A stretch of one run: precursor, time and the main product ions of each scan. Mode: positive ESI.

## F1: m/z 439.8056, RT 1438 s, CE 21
59.3655 ... 810; 79.5675 ... 910; 81.2602 ... 864; 93.7834 ... 806; 103.4519 ... 999; 129.2535 ... 813; 137.6823 ... 737; 143.3963 ... 880; 182.0594 ... 852; 246.3095 ... 794; 431.0426 ... 865

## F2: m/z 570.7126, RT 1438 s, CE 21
61.1278 ... 770; 67.7170 ... 707; 71.4723 ... 707; 74.4135 ... 744; 147.0844 ... 790; 148.4276 ... 999; 158.3233 ... 736; 171.6081 ... 793; 398.6562 ... 769; 538.1870 ... 870

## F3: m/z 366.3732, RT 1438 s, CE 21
62.0059 ... 370; 161.1056 ... 335; 214.2574 ... 322; 264.1754 ... 336; 268.2555 ... 308; 334.1479 ... 384; 366.3725 ... 999

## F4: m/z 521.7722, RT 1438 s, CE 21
56.7825 ... 731; 66.6005 ... 828; 73.7301 ... 704; 77.8539 ... 892; 124.0901 ... 811; 125.4677 ... 999; 128.3241 ... 829; 269.4030 ... 960; 350.6462 ... 902

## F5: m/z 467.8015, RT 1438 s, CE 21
52.9080 ... 152; 77.9915 ... 137; 82.0659 ... 148; 89.0516 ... 128; 106.0028 ... 129; 146.9582 ... 148; 203.0855 ... 827; 240.7276 ... 136; 286.8947 ... 134; 296.0251 ... 136; 318.7929 ... 387; 336.8031 ... 210; 340.4144 ... 138; 382.9212 ... 137; 408.7867 ... 999; 426.7975 ... 416

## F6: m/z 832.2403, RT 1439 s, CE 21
149.0451 ... 64; 167.0543 ... 47; 221.0844 ... 66; 231.2919 ... 42; 239.0950 ... 88; 281.0515 ... 103; 299.0626 ... 210; 355.0700 ... 440; 415.0362 ... 130; 429.0883 ... 111; 571.8779 ... 48; 832.2405 ... 999

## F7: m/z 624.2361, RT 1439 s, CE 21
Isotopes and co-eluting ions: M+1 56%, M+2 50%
79.9645 ... 186; 172.0491 ... 191; 206.8955 ... 200; 221.0841 ... 243; 239.0956 ... 396; 260.0875 ... 195; 271.7532 ... 187; 295.1035 ... 203; 335.1490 ... 176; 402.4834 ... 177; 420.1739 ... 189; 488.8701 ... 188; 624.2347 ... 999

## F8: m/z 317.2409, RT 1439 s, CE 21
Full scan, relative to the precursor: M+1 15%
51.9507 ... 237; 71.9632 ... 222; 102.1277 ... 999; 113.1042 ... 254; 156.8043 ... 229; 178.1354 ... 282

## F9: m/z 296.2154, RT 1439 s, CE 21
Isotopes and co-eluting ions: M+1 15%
90.9767 ... 292; 94.0301 ... 78; 125.1072 ... 204; 207.1857 ... 549; 296.2154 ... 999

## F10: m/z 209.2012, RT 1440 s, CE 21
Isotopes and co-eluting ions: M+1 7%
64.9698 ... 18; 106.9505 ... 16; 149.0232 ... 27; 197.7999 ... 18; 209.2012 ... 999

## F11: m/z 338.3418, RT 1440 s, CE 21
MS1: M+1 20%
82.9422 ... 92; 167.0261 ... 93; 231.8919 ... 85; 327.7953 ... 101; 338.3414 ... 999

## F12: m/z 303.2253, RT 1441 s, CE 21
50.1108 ... 396; 58.2700 ... 433; 66.8213 ... 431; 100.6545 ... 368; 102.1278 ... 999; 136.1585 ... 450; 161.1631 ... 394; 183.3122 ... 359; 191.5933 ... 394; 199.6191 ... 377; 209.6512 ... 400; 216.4215 ... 402

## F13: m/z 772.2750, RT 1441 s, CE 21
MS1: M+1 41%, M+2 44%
188.0519 ... 691; 221.0852 ... 612; 225.0431 ... 702; 333.7584 ... 728; 539.0705 ... 658; 625.5383 ... 624; 759.1926 ... 659; 772.2742 ... 999

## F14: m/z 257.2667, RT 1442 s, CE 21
116.0398 ... 70; 162.1933 ... 73; 238.9009 ... 74; 257.2669 ... 999

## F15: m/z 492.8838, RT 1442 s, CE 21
86.8821 ... 144; 87.0528 ... 134; 102.1276 ... 999; 158.9643 ... 328; 172.1436 ... 157; 492.8836 ... 219

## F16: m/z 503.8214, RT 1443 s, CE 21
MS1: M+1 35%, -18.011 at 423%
70.7094 ... 153; 74.8592 ... 141; 96.6593 ... 150; 127.7873 ... 138; 129.2075 ... 134; 139.4114 ... 132; 202.0779 ... 999; 221.6822 ... 153; 312.6238 ... 146; 405.6053 ... 154

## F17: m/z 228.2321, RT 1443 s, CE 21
120.0278 ... 68; 202.0777 ... 393; 228.2322 ... 999

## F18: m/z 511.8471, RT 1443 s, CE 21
60.0521 ... 106; 81.9016 ... 127; 124.0116 ... 115; 202.0778 ... 999; 203.0853 ... 141; 266.0428 ... 117; 376.7029 ... 118; 386.2119 ... 113

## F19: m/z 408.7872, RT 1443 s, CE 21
96.9681 ... 179; 202.0780 ... 999; 203.0849 ... 252; 290.7970 ... 313; 318.7929 ... 547; 323.6967 ... 171; 408.7871 ... 805

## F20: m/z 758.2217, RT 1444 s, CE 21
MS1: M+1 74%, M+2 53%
118.1093 ... 25; 149.0447 ... 106; 167.0553 ... 48; 202.0777 ... 142; 221.0844 ... 76; 222.2462 ... 23; 225.0429 ... 52; 239.0945 ... 49; 281.0509 ... 129; 295.1012 ... 26; 299.0617 ... 322; 341.0190 ... 65; 344.9784 ... 25; 355.0702 ... 126; 359.0282 ... 163; 415.0359 ... 131; 429.0902 ... 138; 465.5545 ... 21; 503.1060 ... 111; 563.1275 ... 20; 758.2215 ... 999

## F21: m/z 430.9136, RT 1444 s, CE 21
54.9064 ... 153; 98.9842 ... 426; 158.9641 ... 218; 202.0777 ... 999; 203.0840 ... 192; 211.0263 ... 146; 231.7738 ... 150

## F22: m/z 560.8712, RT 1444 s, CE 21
158.9641 ... 283; 202.0776 ... 999; 228.8577 ... 143; 242.1505 ... 125

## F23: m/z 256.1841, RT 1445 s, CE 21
60.0027 ... 15; 86.0755 ... 15; 194.0093 ... 121; 202.0775 ... 80; 203.0850 ... 26; 256.1841 ... 999

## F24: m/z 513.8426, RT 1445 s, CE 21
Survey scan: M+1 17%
151.1184 ... 644; 263.1783 ... 594; 356.0951 ... 524; 363.7912 ... 855; 408.7876 ... 999

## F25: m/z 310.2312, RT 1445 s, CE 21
56.0735 ... 158; 125.1074 ... 249; 202.0780 ... 961; 207.1858 ... 406; 219.8948 ... 179; 254.7843 ... 153; 272.1894 ... 165; 310.2317 ... 999

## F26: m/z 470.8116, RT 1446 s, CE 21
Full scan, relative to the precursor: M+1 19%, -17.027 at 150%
57.9711 ... 991; 58.8983 ... 999; 59.0082 ... 843; 117.8681 ... 893; 124.1293 ... 808; 140.0947 ... 917; 197.9904 ... 975; 388.3759 ... 887; 420.2545 ... 883; 453.7852 ... 902

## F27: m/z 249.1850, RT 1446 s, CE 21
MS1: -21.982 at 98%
52.0757 ... 169; 70.8893 ... 188; 80.9142 ... 157; 89.8694 ... 166; 124.9529 ... 201; 249.1843 ... 999

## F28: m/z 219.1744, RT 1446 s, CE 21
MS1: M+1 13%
97.9801 ... 55; 203.0853 ... 471; 219.1744 ... 999

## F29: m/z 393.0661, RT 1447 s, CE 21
80.9095 ... 120; 93.0581 ... 109; 95.8845 ... 106; 101.9478 ... 109; 149.0232 ... 283; 150.0269 ... 212; 185.1541 ... 123; 187.8988 ... 132; 203.0854 ... 999; 218.2089 ... 114; 379.8799 ... 133

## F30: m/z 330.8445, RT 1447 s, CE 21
94.9358 ... 172; 109.1098 ... 143; 203.0849 ... 999; 228.1252 ... 146; 325.2509 ... 161

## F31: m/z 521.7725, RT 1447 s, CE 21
63.5740 ... 877; 64.1565 ... 900; 143.1843 ... 932; 295.3240 ... 999; 384.0914 ... 862; 402.5754 ... 940

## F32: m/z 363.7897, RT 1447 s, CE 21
56.0033 ... 933; 56.2910 ... 815; 70.8277 ... 777; 93.3238 ... 885; 135.4842 ... 806; 138.3012 ... 815; 194.6454 ... 917; 319.4272 ... 999; 336.5837 ... 908; 348.7003 ... 797

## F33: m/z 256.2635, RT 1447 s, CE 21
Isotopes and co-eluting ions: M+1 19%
83.9997 ... 13; 88.0755 ... 21; 126.9409 ... 12; 145.8764 ... 12; 194.0096 ... 104; 214.0972 ... 12; 256.2634 ... 999

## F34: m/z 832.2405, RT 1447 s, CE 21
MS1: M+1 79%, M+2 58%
89.0772 ... 50; 103.9051 ... 44; 149.0453 ... 53; 199.0278 ... 41; 203.0543 ... 56; 221.0846 ... 165; 225.0433 ... 57; 239.0960 ... 50; 250.7144 ... 39; 266.1800 ... 45; 281.0513 ... 117; 299.0620 ... 222; 355.0699 ... 468; 359.0294 ... 53; 415.0372 ... 117; 429.0847 ... 46; 533.3830 ... 55; 678.9631 ... 49; 832.2403 ... 999

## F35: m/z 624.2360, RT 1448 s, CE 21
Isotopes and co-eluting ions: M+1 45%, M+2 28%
75.0919 ... 115; 113.1459 ... 145; 131.9275 ... 129; 203.0851 ... 999; 221.0845 ... 232; 225.0434 ... 151; 239.0957 ... 199; 271.1130 ... 121; 295.1035 ... 284; 369.1203 ... 156; 389.1160 ... 115; 421.2301 ... 108; 609.8518 ... 124; 624.2349 ... 241

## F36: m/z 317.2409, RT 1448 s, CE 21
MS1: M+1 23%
65.9573 ... 336; 102.1279 ... 999; 138.0408 ... 328; 166.1174 ... 308; 220.9884 ... 325; 265.2013 ... 291; 292.6923 ... 289

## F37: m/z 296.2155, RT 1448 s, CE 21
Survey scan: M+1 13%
63.8906 ... 46; 90.9767 ... 197; 125.1074 ... 235; 207.1856 ... 327; 291.9636 ... 52; 296.2156 ... 999

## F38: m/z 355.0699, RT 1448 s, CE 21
72.0498 ... 78; 74.0790 ... 70; 92.9707 ... 67; 203.0852 ... 387; 285.0097 ... 262; 286.9260 ... 62; 288.1196 ... 63; 355.0699 ... 999

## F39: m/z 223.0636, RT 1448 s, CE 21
149.0232 ... 315; 151.0829 ... 184; 203.9314 ... 154; 223.0639 ... 999

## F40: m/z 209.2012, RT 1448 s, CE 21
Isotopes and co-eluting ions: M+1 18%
137.8823 ... 19; 149.0233 ... 26; 181.0334 ... 17; 203.0853 ... 125; 209.2012 ... 999

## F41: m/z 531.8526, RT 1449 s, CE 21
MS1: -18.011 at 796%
68.2138 ... 906; 76.5913 ... 921; 78.4302 ... 899; 88.4145 ... 999; 90.8024 ... 932; 113.1010 ... 887; 192.2178 ... 990; 199.1169 ... 956; 307.5666 ... 998

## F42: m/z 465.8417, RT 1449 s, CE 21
79.1065 ... 138; 139.1429 ... 142; 178.2166 ... 137; 178.9919 ... 132; 203.0851 ... 999; 207.1507 ... 146; 316.7958 ... 203; 406.7924 ... 302; 424.8033 ... 225

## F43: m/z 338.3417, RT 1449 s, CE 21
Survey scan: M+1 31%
141.9555 ... 108; 156.9909 ... 89; 161.8753 ... 88; 199.8350 ... 111; 203.0850 ... 634; 234.8413 ... 97; 271.3046 ... 90; 338.3414 ... 999

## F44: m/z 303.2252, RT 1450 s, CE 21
50.0074 ... 365; 70.9159 ... 374; 102.1278 ... 999; 140.8189 ... 385; 162.9723 ... 384; 182.9303 ... 341; 192.0805 ... 411

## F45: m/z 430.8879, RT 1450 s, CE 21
54.0443 ... 147; 87.0620 ... 134; 95.0842 ... 143; 98.9842 ... 315; 151.9909 ... 173; 158.9644 ... 217; 203.0856 ... 999; 213.9123 ... 181; 290.1458 ... 165; 295.6878 ... 162; 341.3674 ... 196; 430.8875 ... 379

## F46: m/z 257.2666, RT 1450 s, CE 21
50.9397 ... 64; 125.9411 ... 66; 178.0289 ... 74; 253.7282 ... 69; 257.2667 ... 999

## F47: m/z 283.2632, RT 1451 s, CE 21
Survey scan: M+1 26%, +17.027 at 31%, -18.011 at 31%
90.9711 ... 249; 118.0405 ... 296; 120.8554 ... 270; 179.8000 ... 271; 276.9233 ... 417; 277.2138 ... 306; 283.2633 ... 999

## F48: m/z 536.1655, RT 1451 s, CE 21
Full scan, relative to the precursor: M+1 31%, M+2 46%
76.0652 ... 168; 143.9427 ... 172; 150.9167 ... 152; 203.0853 ... 999; 207.0663 ... 165; 299.0616 ... 317; 442.9392 ... 182; 451.8681 ... 167; 469.2737 ... 164; 536.1649 ... 477

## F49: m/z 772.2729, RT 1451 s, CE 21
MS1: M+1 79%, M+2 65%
97.4219 ... 765; 123.6096 ... 952; 170.9117 ... 826; 181.6312 ... 884; 299.5862 ... 990; 396.9943 ... 805; 410.8102 ... 979; 476.6422 ... 999

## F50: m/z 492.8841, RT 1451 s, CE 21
70.9383 ... 131; 102.1275 ... 620; 158.9639 ... 287; 203.0851 ... 999; 220.9157 ... 115; 232.0193 ... 141; 355.7958 ... 116; 395.7825 ... 131; 481.8118 ... 152

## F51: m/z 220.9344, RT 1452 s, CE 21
58.9514 ... 149; 86.9387 ... 169; 90.9767 ... 527; 100.0500 ... 177; 203.0860 ... 999; 205.1588 ... 236

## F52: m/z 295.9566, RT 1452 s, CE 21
90.9767 ... 359; 125.1075 ... 210; 158.9207 ... 115; 170.8421 ... 131; 207.1858 ... 999; 228.7589 ... 117; 295.9572 ... 156

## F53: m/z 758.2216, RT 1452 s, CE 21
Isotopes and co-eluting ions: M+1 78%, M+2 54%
149.0449 ... 64; 167.0558 ... 50; 221.0840 ... 56; 225.0428 ... 56; 239.0949 ... 69; 249.9608 ... 21; 281.0508 ... 114; 285.0093 ... 24; 299.0615 ... 289; 341.0192 ... 37; 353.8018 ... 19; 355.0701 ... 134; 359.0283 ... 166; 415.0373 ... 110; 429.0882 ... 128; 503.1076 ... 130; 758.2211 ... 999

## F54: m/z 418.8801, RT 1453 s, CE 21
78.8924 ... 690; 352.0071 ... 666; 354.9607 ... 690; 418.8821 ... 999

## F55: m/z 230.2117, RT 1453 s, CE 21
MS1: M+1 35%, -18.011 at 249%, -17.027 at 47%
54.0583 ... 368; 92.8688 ... 356; 141.0344 ... 397; 198.1856 ... 999; 202.9422 ... 357; 212.2006 ... 688; 230.2111 ... 658

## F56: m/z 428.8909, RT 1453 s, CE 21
98.9843 ... 241; 203.0853 ... 999; 341.0178 ... 301; 359.0285 ... 570; 369.0253 ... 186; 377.0161 ... 181; 428.8914 ... 179

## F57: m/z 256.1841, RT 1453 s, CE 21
140.1354 ... 15; 163.9430 ... 17; 177.2121 ... 16; 194.0092 ... 137; 256.1841 ... 999

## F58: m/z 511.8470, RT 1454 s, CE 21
61.8947 ... 153; 138.0690 ... 168; 140.9505 ... 162; 203.0853 ... 999; 224.0240 ... 190; 284.2632 ... 166; 392.6559 ... 211; 455.7599 ... 152; 490.9846 ... 171

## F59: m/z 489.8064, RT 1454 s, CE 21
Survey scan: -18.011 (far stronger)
123.0087 ... 833; 178.1297 ... 999; 252.0501 ... 838; 296.0253 ... 877; 317.3368 ... 876

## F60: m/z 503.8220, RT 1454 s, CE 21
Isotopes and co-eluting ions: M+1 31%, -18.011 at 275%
54.0405 ... 768; 102.8818 ... 719; 112.0723 ... 676; 291.0133 ... 807; 299.0623 ... 999; 340.3276 ... 979; 485.3860 ... 794

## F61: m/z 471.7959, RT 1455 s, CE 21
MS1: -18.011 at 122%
64.0190 ... 825; 103.0862 ... 832; 148.0545 ... 879; 206.0425 ... 866; 222.8923 ... 832; 323.0269 ... 817; 350.8338 ... 999; 363.0197 ... 896; 381.0516 ... 828

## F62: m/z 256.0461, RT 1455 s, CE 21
194.0090 ... 796; 202.0898 ... 140; 233.9734 ... 77; 256.0457 ... 999

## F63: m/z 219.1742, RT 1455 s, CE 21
60.9847 ... 67; 63.0760 ... 51; 99.9721 ... 63; 166.9006 ... 60; 219.1743 ... 999

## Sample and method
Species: Homo sapiens; human cytomegalovirus
MS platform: Thermo Orbitrap Exploris 240
Material: cultured primary fibroblast cells
Method: positive mode, reversed phase C18
Strain: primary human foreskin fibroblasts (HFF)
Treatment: HCMV infection with vehicle (water)
Time: 72 hours post infection
This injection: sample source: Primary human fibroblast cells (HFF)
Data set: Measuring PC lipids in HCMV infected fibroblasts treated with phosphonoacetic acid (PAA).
